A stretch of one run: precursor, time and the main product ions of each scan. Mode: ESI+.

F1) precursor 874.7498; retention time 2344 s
# abundant (>40%)
874.7400, 184.0010, 74.0601
# less abundant (10-40%)
575.5190, 577.6860, 603.4580, 601.7540
# low abundance (<10%)
576.6481, 314.3560, 601.4340, 135.0221, 602.5101, 620.3940, 517.7540, 660.9620, 86.1140, 574.5090, 197.1730, 354.1390, 618.5731, 93.1261, 578.8331, 295.0830, 81.0101, 273.9620, 237.2241, 554.5050, 582.7621

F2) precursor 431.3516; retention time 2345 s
# abundant (>40%)
360.9810, 167.0391, 91.0740, 165.1430
# less abundant (10-40%)
413.3981, 73.0220, 148.9440, 193.1000, 358.9860, 56.9391, 176.9861, 121.0061, 166.1170, 70.9890, 151.1451, 163.1081, 136.9490
# low abundance (<10%)
75.0080, 360.2800, 342.8160, 72.0651, 150.1320, 168.8641, 375.2101, 134.8790, 179.1420, 194.9900, 372.3670

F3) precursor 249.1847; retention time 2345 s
# abundant (>40%)
194.1101, 101.0360, 56.9681, 232.2680, 231.9401, 161.0450, 81.0230, 161.9661, 150.0320
# less abundant (10-40%)
204.1891, 98.9830, 222.1781, 59.0350, 87.0291, 133.0340, 190.1270, 105.1160, 123.1400, 147.9960, 88.1250, 208.2631, 121.0741, 71.0360, 82.8670, 145.1380, 138.0350, 164.9320, 197.9410

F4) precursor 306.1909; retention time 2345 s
# abundant (>40%)
99.1111
# less abundant (10-40%)
264.1350, 72.9581, 54.9620, 107.1100, 57.0500, 288.1260, 84.9120
# low abundance (<10%)
246.2660, 113.0170, 123.0950, 69.9790, 82.9961, 111.1400, 278.0041, 45.0431, 193.0780, 71.0820, 122.1071, 68.9820, 134.8520, 228.2540, 131.0030, 88.9021, 289.2400, 109.0060, 149.1690, 148.1120

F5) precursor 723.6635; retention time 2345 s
# abundant (>40%)
369.4320
# less abundant (10-40%)
146.9550, 723.6710, 599.5140, 135.0110, 109.0620, 161.0811
# low abundance (<10%)
540.4930, 664.6090, 95.1150, 247.1190, 370.3990, 133.1381, 599.8660, 175.1040, 121.1210, 364.1350, 203.2220, 287.2320, 148.8850, 577.5490, 184.0390, 215.0481, 158.9731, 189.0321, 718.1820, 663.5130, 514.3611

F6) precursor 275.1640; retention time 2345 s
# abundant (>40%)
104.9921, 197.0901
# less abundant (10-40%)
123.0580, 165.0950, 56.9530, 149.0220
# low abundance (<10%)
257.0140, 85.0900, 229.1710, 71.0800, 217.1210, 201.1180, 107.1010, 147.0631, 68.9861, 80.9890, 214.8820, 110.9830, 160.9920, 135.0791, 144.9920, 97.0141, 150.9810, 66.9620, 44.9140, 121.0311, 175.0510, 187.1150

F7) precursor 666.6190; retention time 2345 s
# abundant (>40%)
542.7770, 369.1810, 515.7650
# less abundant (10-40%)
610.4140, 500.7491, 416.8830, 625.0251, 458.7610, 498.2381, 554.4970, 553.4960, 497.3021, 514.8080, 70.9771, 219.0511, 630.8190, 582.6870, 73.9330, 497.8480, 95.0401, 540.7770, 648.8010, 648.4330, 179.1320, 121.1551, 554.1790, 516.2020, 135.0821

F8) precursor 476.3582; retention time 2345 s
# abundant (>40%)
238.9870, 299.0820, 225.0650, 295.1211, 221.0990, 369.1790, 149.0070, 167.0950
# less abundant (10-40%)
281.0660, 381.3271, 313.0540, 226.9711, 355.0450, 72.9441
# low abundance (<10%)
90.9821, 117.1230, 238.1070, 339.2671, 285.1090, 283.0131, 284.7830, 223.1651

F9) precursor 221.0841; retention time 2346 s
# abundant (>40%)
149.0060
# less abundant (10-40%)
73.0540, 91.0461, 208.9760, 93.0140
# low abundance (<10%)
177.0350, 57.0241, 75.0130, 167.0170, 121.0810, 44.9880, 107.0751, 139.0960, 95.0760, 123.0480, 98.9230, 92.0800, 88.9590, 125.0921

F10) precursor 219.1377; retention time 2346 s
# abundant (>40%)
100.0581, 156.0811
# less abundant (10-40%)
112.1330, 111.0561, 174.0970, 54.9570, 155.0580
# low abundance (<10%)
101.0920, 83.0100, 83.9831, 102.0080, 130.1301, 173.1650, 128.9550, 55.9580, 175.8430, 131.0360, 87.8800, 108.9740, 114.1140

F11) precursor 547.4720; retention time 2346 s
# abundant (>40%)
547.4780
# less abundant (10-40%)
95.1220, 81.0900, 109.1121
# low abundance (<10%)
66.9901, 211.1201, 123.1460, 83.0871, 71.0881, 69.0570, 97.1070, 121.1300, 85.0910, 263.2161, 135.0240, 137.1280, 111.0971, 93.0300, 149.0840, 163.1841, 107.1050, 193.1870, 133.0450, 160.9471, 245.2690, 79.0100, 151.0690, 219.2210

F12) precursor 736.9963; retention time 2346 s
# abundant (>40%)
426.8820, 658.8580, 469.0201, 619.9920, 525.7900, 440.8061, 511.1040
# less abundant (10-40%)
483.7721, 553.0870, 399.7900, 619.5521, 616.8260, 585.2650, 499.3680, 471.8401, 510.7081, 357.6560, 184.1730, 514.7801, 149.0370, 659.3250, 486.8710, 356.2000, 538.9460, 427.3581, 484.7950, 356.7821, 511.4160

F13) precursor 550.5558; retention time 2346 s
# abundant (>40%)
239.0070, 221.0491, 225.1001, 299.0110
# less abundant (10-40%)
149.0180, 295.1291, 369.0800, 167.0370
# low abundance (<10%)
313.1411, 355.1160, 382.8770, 281.1660, 91.0670, 72.9520, 95.0330, 424.9080, 226.9251, 237.1101, 71.0220, 81.0271, 284.9871, 219.2561, 96.9741, 109.0611

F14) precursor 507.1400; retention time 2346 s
# abundant (>40%)
123.0031, 354.0261, 382.0290
# less abundant (10-40%)
423.8830, 490.3470, 465.8620, 123.9070, 395.9001, 104.0270, 412.2060, 102.0690, 219.1241, 426.0770, 423.5040, 472.1090, 437.7640
# low abundance (<10%)
415.1690, 275.2680, 274.0311, 424.4281, 352.8380, 411.0781, 480.2250, 479.9011, 380.2190, 396.3470, 126.0181, 382.8100

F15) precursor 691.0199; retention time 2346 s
# abundant (>40%)
549.0580, 464.8251
# less abundant (10-40%)
554.1570, 422.8740, 427.8030, 469.7821, 506.9220, 631.3100, 480.0190, 580.8830, 550.1210, 521.8571, 467.0800, 356.7630, 511.7451, 369.2491, 589.3270, 525.0391, 548.6170, 385.0970, 510.7070, 382.9340, 425.1151, 421.1620, 298.1110, 398.9761, 539.8700, 366.7960

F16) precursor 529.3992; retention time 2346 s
# abundant (>40%)
104.0641, 184.0200, 369.2740, 185.1280
# less abundant (10-40%)
102.0800, 104.9800, 103.0580, 85.0961, 513.3370, 512.0330, 383.3080, 127.1021, 277.7870, 512.5110, 514.4600
# low abundance (<10%)
474.4600, 88.0511, 353.9510, 416.4060, 474.0530, 243.1960, 314.8780, 380.8430, 334.7500, 400.8500, 203.0400, 311.8300, 412.1691

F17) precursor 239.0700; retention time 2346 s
# abundant (>40%)
221.1120, 90.9901, 72.9840
# less abundant (10-40%)
89.0220, 56.9400, 104.9820, 95.0630, 123.1370, 133.0040, 109.1480, 163.0450, 69.1000, 83.0510, 85.0291, 197.0151, 54.9320
# low abundance (<10%)
71.0791, 58.9910, 137.1100, 193.1040, 120.9890, 119.0670, 81.0290, 161.0291, 183.1181, 66.9420, 164.9921, 107.0701

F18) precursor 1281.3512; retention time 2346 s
# abundant (>40%)
300.8160, 302.1400, 300.0860, 225.0860, 239.1480, 299.0441, 301.3711, 360.0601
# less abundant (10-40%)
356.8170, 358.9701, 417.2361, 354.9861, 148.8220, 227.2070, 429.0290, 360.7410, 345.9050, 226.2190, 272.9190, 358.2280, 286.1930, 283.0330, 346.9650, 302.9430, 344.7600, 1200.0510, 361.9400, 345.1050

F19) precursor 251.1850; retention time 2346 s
# abundant (>40%)
58.9771, 235.2420, 196.0560, 56.9671
# less abundant (10-40%)
233.9950, 150.0421, 59.9560, 154.1141, 223.9900, 160.0930, 98.9380, 188.0770, 206.0070, 149.1030, 140.0161, 194.1321
# low abundance (<10%)
83.0560, 191.9501, 97.0391, 191.1051, 147.0600, 208.9700, 164.1250, 210.0880, 207.0510, 163.0630, 94.0551, 42.9930

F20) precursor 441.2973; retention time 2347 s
# abundant (>40%)
99.0340
# less abundant (10-40%)
381.2210, 351.9680, 352.3340, 159.0560, 97.0321
# low abundance (<10%)
110.9160, 121.0660, 385.2760, 341.2560, 181.0121, 81.0220, 423.1701, 82.9980, 329.0860, 123.0370, 265.1281, 199.2141, 135.0721, 315.1260, 203.1260, 101.1390, 133.1681, 193.0820, 152.8531

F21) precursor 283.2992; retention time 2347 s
# abundant (>40%)
142.0791
# less abundant (10-40%)
88.0691
# low abundance (<10%)
57.0111, 69.0320, 83.0840, 97.0390, 71.0970, 85.0961

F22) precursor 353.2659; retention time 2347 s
# abundant (>40%)
56.9320, 99.0000, 83.0400, 232.9980, 334.9820, 71.0541, 69.0600
# less abundant (10-40%)
335.3170, 177.1120, 95.0660, 54.9930, 109.1271, 84.9871, 134.9440, 293.2730, 123.1600, 226.8810, 59.0051, 165.0860, 114.9870, 163.1000, 67.0530, 209.1500, 187.1650, 225.1481, 317.1770, 207.0801, 99.8710

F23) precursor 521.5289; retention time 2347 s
# abundant (>40%)
95.0701, 109.0790, 135.1180, 80.9970, 71.0770, 123.1100, 97.0800, 85.1220, 69.0130, 183.9910, 110.9990, 57.0460, 237.2690, 121.1320, 211.1940, 104.0860, 450.3620
# less abundant (10-40%)
137.1120, 219.1941, 285.1770, 66.9510, 102.0901, 209.1550, 185.0201, 125.0441, 149.1530, 251.2780, 395.9930

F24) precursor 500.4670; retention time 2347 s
# abundant (>40%)
74.0571
# less abundant (10-40%)
202.9300
# low abundance (<10%)
102.1210, 185.0311, 356.6891, 444.3210

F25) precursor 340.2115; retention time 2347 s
# abundant (>40%)
56.9930, 100.0401, 227.1590, 249.1850, 182.1810, 193.0650, 210.0760, 213.0830
# less abundant (10-40%)
221.1380, 123.1401, 305.2891, 54.8910, 149.0010, 267.0461, 95.0730, 70.9460, 109.9740, 84.9770, 209.0691, 165.1000, 151.0150, 80.9500, 175.1140, 111.0501, 197.1110, 139.1291, 102.1180, 128.0350

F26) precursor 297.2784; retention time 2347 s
# abundant (>40%)
227.0400
# less abundant (10-40%)
225.0220, 91.1130, 73.0070, 56.9701, 81.1120, 226.0220, 93.0360, 82.9640, 97.0090, 71.0530, 109.0930, 69.0410
# low abundance (<10%)
94.9921, 229.1980, 228.8601, 282.9220, 281.0290, 111.0891, 123.0650, 121.0440, 283.2620, 199.1150, 135.0671, 133.1151, 85.0120, 91.8970, 237.1620

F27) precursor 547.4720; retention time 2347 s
# abundant (>40%)
81.0940, 109.0720, 67.0070, 211.2440, 71.0450, 69.0510
# less abundant (10-40%)
97.1341, 85.0300, 96.0151, 212.2381, 111.0530, 263.2620, 93.0680, 121.0900, 135.1351, 264.2580, 110.0161, 137.1720, 124.1441, 193.2160, 149.0790, 78.9970, 112.1291, 107.0750, 84.0341, 72.0570, 98.0720
# low abundance (<10%)
246.0820

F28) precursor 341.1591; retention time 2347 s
# abundant (>40%)
98.9501, 72.9821
# less abundant (10-40%)
324.9370, 57.0080, 54.9420
# low abundance (<10%)
70.9960, 81.0250, 299.1141, 85.0940, 95.0891, 229.0050, 323.1010, 281.1971, 123.0550, 69.0131

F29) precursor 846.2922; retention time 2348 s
# abundant (>40%)
239.1170, 184.1050, 225.1040, 369.0400, 148.9930
# less abundant (10-40%)
665.5861, 240.0130, 300.9200, 299.9921, 298.9891, 494.1651, 221.0231, 603.5840, 223.0291, 602.6691, 227.0171, 222.0631, 597.3500, 549.7570, 74.0750, 294.9710, 230.8811, 225.9850, 224.7660, 297.1060, 444.4040, 608.0770, 812.5710

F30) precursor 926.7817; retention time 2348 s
# abundant (>40%)
926.7681
# less abundant (10-40%)
100.1031
# low abundance (<10%)
624.5390, 646.5530, 622.5480, 648.3331, 602.6740, 644.3331, 83.0440, 621.6071, 643.6360, 623.5970, 601.5540, 610.3940, 626.5051, 645.6450, 147.1090, 95.1000, 852.4010, 766.5900, 650.3331, 775.1150, 497.3191, 644.6720, 846.9781, 520.6060, 98.0281, 335.1620

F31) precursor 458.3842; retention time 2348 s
# abundant (>40%)
127.0880, 308.3280, 181.0161, 203.1360
# less abundant (10-40%)
198.9930, 152.9650, 121.0800, 83.0740, 184.9940
# low abundance (<10%)
84.9890, 216.9870, 89.0800, 139.1171, 171.0090, 315.3890, 132.8841, 145.0051, 405.3331, 73.9600, 402.6540, 102.0980, 315.0850, 369.3140, 71.0890, 164.9870, 311.1650, 440.1590, 387.1250

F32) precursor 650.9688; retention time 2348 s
# abundant (>40%)
549.9910, 522.9160, 465.8300, 507.9280
# less abundant (10-40%)
480.8330, 582.0960, 399.8351, 423.9740, 438.6790, 539.8820, 466.3320, 397.6641, 439.7450, 381.7600, 452.8720, 264.0490, 440.7360, 353.7560
# low abundance (<10%)
441.8530, 567.9860, 382.0851, 483.0771, 414.0780, 219.1061, 608.3201, 554.8460, 441.5360, 442.1830

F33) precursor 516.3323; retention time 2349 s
# abundant (>40%)
102.0971
# less abundant (10-40%)
119.1610, 355.2841, 327.3050, 135.0440, 85.0780
# low abundance (<10%)
88.0290, 127.1150, 379.2821, 281.1591, 81.0810, 302.0170, 415.2331, 133.1300, 285.1671, 200.1741, 435.4950, 241.7271, 385.0980, 403.2440

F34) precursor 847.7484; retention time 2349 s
# abundant (>40%)
549.4790, 550.5260, 548.5391, 602.5400, 601.5551
# less abundant (10-40%)
547.5760, 95.1280, 600.5250, 576.4850, 81.0181, 575.5370, 96.0870, 109.0700
# low abundance (<10%)
599.5370, 830.7651, 123.1420, 121.0400, 263.1470, 97.0810, 110.1080, 184.0540, 601.0341, 83.0970, 85.1030, 92.9980, 149.0480, 81.9900, 264.0080

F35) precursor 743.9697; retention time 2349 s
# abundant (>40%)
620.8771, 538.8950, 511.9041, 743.9590, 496.9020, 454.7890
# less abundant (10-40%)
526.0170, 427.8520, 469.6610, 578.8630, 384.8170, 426.8260, 470.0140
# low abundance (<10%)
184.1530, 468.9221, 514.8210, 441.7191, 701.8860, 484.6660, 356.8390, 399.6650, 564.9820, 398.6631, 400.4850, 470.5461, 561.8640, 427.4530, 470.9760

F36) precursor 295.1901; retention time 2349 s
# abundant (>40%)
225.0140
# less abundant (10-40%)
73.0431, 91.1040, 226.9771
# low abundance (<10%)
56.9370, 221.0900

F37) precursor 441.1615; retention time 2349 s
# abundant (>40%)
99.0561
# less abundant (10-40%)
352.1190, 158.9901, 357.0140
# low abundance (<10%)
356.6640, 95.0900, 381.2541, 398.8090, 315.1900, 153.0210, 83.0340, 371.1270, 354.8690, 181.2260, 356.1781, 56.9080, 85.0310, 135.0800, 97.1070, 385.2031, 151.0910, 171.0241

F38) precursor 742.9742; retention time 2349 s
# abundant (>40%)
537.9070, 742.9820, 619.8630, 495.9270, 510.8701
# less abundant (10-40%)
184.0570, 468.7560, 411.6990, 426.6560, 453.9950, 453.6680, 469.4581, 509.8191, 467.6620, 700.9481, 577.9080, 525.2281, 495.4671, 412.1610, 494.8170, 511.3051
# low abundance (<10%)
426.0410, 538.3940, 563.8840, 523.6450, 524.7740, 482.8740, 578.2590

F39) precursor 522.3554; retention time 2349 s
# abundant (>40%)
184.1060
# less abundant (10-40%)
504.2420
# low abundance (<10%)
86.0290, 95.0390, 81.0180, 102.1120, 123.0560, 56.9470, 83.0680, 121.0740, 184.9850, 85.0021, 359.0020, 504.6090, 135.1650, 285.1700, 299.1110, 97.1360, 71.0190

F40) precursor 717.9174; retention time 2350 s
# abundant (>40%)
512.8760, 428.7120, 470.8020, 386.8130, 580.9330, 516.8171, 565.8840, 400.6821, 523.8260
# less abundant (10-40%)
485.7080, 545.0270, 401.8630, 183.9560, 607.9580, 384.8250, 443.6890, 427.7790, 399.9050, 553.0050, 370.2560, 442.7970, 594.0350, 385.8380, 358.9290, 429.1900, 484.6850, 468.0771, 527.8870

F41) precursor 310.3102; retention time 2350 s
# abundant (>40%)
101.0461, 58.9810, 97.0990
# less abundant (10-40%)
56.9150, 68.9620, 123.1240, 83.0241, 149.0340, 111.1010, 135.0720, 114.0621, 275.2010, 71.0670, 250.0760, 94.9710, 59.9470, 191.0930, 293.1540, 109.0480
# low abundance (<10%)
125.0550, 265.2170, 100.1290, 107.0511, 88.0720, 137.0800, 72.0720, 181.1500, 237.2181

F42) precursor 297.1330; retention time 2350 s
# abundant (>40%)
227.0161, 225.0690
# less abundant (10-40%)
73.0141, 91.0770, 57.0240, 225.9900, 282.9601, 54.9400, 93.0380, 280.9980, 68.9880, 83.0841, 81.0380, 229.0900
# low abundance (<10%)
70.9930, 85.0971, 111.0051, 132.9660, 279.1220, 75.0351, 95.1001, 121.1301, 199.0680, 125.0181, 254.9700, 241.1010, 181.1181, 267.0360

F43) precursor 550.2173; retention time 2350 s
# abundant (>40%)
384.7690, 426.8160
# less abundant (10-40%)
468.8730, 356.7921
# low abundance (<10%)
239.0760, 241.0090, 240.0010, 223.1071, 222.2810, 510.6681, 510.9940, 223.9330, 221.1500, 298.0710, 242.1100, 227.0690, 372.1410, 355.8720, 148.9280, 226.0670, 300.0370, 383.9640

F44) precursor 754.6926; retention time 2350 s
# abundant (>40%)
184.0640
# less abundant (10-40%)
185.0870, 186.0460
# low abundance (<10%)
570.5410, 482.4411, 86.0390

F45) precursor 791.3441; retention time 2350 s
# abundant (>40%)
184.0300, 519.5341, 521.4590, 577.6050, 547.4811
# less abundant (10-40%)
493.4901, 495.4750, 549.4680, 575.6370, 109.1100, 775.2830, 523.5570, 81.1000, 97.0070, 311.1541
# low abundance (<10%)
603.6130, 123.0890, 314.1640, 83.0970, 121.1290, 239.1891, 85.0860, 135.1200, 211.2090, 237.0100, 183.1480, 263.1611, 149.1570

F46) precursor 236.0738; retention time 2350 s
# abundant (>40%)
218.9971, 141.0250
# less abundant (10-40%)
57.0681, 95.0141, 180.1900, 104.0890, 57.8890, 56.0250
# low abundance (<10%)
179.0670, 76.9950, 105.0150, 102.1160, 133.1400, 58.9520, 134.9900, 73.9950, 172.9420, 123.0450, 218.2520, 208.1670, 171.1430, 107.0810

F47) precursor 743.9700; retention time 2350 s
# abundant (>40%)
622.8390, 540.9420, 456.8271, 286.3120
# less abundant (10-40%)
513.9271, 513.6130, 498.9790, 471.6631, 183.9421, 428.8391, 580.7401, 485.9571, 527.9171, 386.9960, 454.9521, 621.9780, 358.8331, 539.9560
# low abundance (<10%)
538.7601, 414.9431, 443.8260, 470.7511, 480.8161, 401.9810, 581.0941, 512.7941, 456.1970, 472.1820

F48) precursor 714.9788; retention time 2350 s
# abundant (>40%)
425.8840, 509.9430, 577.9451, 383.7640, 467.9240, 541.9551, 605.0870, 513.8541, 355.8011, 482.8311
# less abundant (10-40%)
398.7800, 591.0170, 440.8380, 563.7730, 399.8951, 466.8760, 397.6841, 563.0270, 424.8470, 514.8500, 382.7450, 525.9460, 471.7620, 439.8120, 540.8730
# low abundance (<10%)
512.8311, 354.7801, 520.8000

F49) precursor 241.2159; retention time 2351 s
# abundant (>40%)
223.0960, 56.9751, 68.8920, 111.0770, 195.1330, 54.9541, 83.0551, 109.0500, 97.0950, 95.0640, 181.1791, 93.0330, 107.0651
# less abundant (10-40%)
71.0550, 104.9750, 100.1321, 73.0640, 84.9461, 121.0210, 135.0530, 123.0091, 167.1250, 185.0720, 152.9750, 98.9980, 136.9410, 158.9641, 91.0021

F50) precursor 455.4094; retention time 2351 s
# abundant (>40%)
231.0601
# less abundant (10-40%)
149.1761, 71.0631, 147.0401, 142.9741, 385.2650, 371.3981, 395.3000, 94.9830
# low abundance (<10%)
358.0490, 81.0120, 166.9970, 235.1791, 349.3120, 413.1441, 184.1440, 356.1920, 419.2411, 123.1300, 284.7320, 371.9451, 166.0221, 213.0051, 385.9550, 326.7470, 270.3160, 125.0690, 121.0830

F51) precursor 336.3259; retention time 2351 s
# abundant (>40%)
148.9301, 149.9861, 276.0531, 83.0400, 97.0970, 85.1161, 319.3340, 71.0391, 95.0720, 111.1410, 294.1190, 133.0760, 301.0880
# less abundant (10-40%)
88.9740, 188.1231, 137.0290, 107.0941, 318.9480, 219.0491, 69.0430, 121.0190, 145.0411, 142.1740, 56.9650, 195.0991, 57.9510, 264.2840, 223.1410

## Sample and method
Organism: Homo sapiens
Acquired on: Orbitrap Eclipse
Method: MS/MS in quadrupole linear ion trap
Material: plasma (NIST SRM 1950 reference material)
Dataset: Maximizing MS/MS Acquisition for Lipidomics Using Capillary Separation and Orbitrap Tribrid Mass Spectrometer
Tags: lipidomics, nanoLC, tribrid instrument
MassIVE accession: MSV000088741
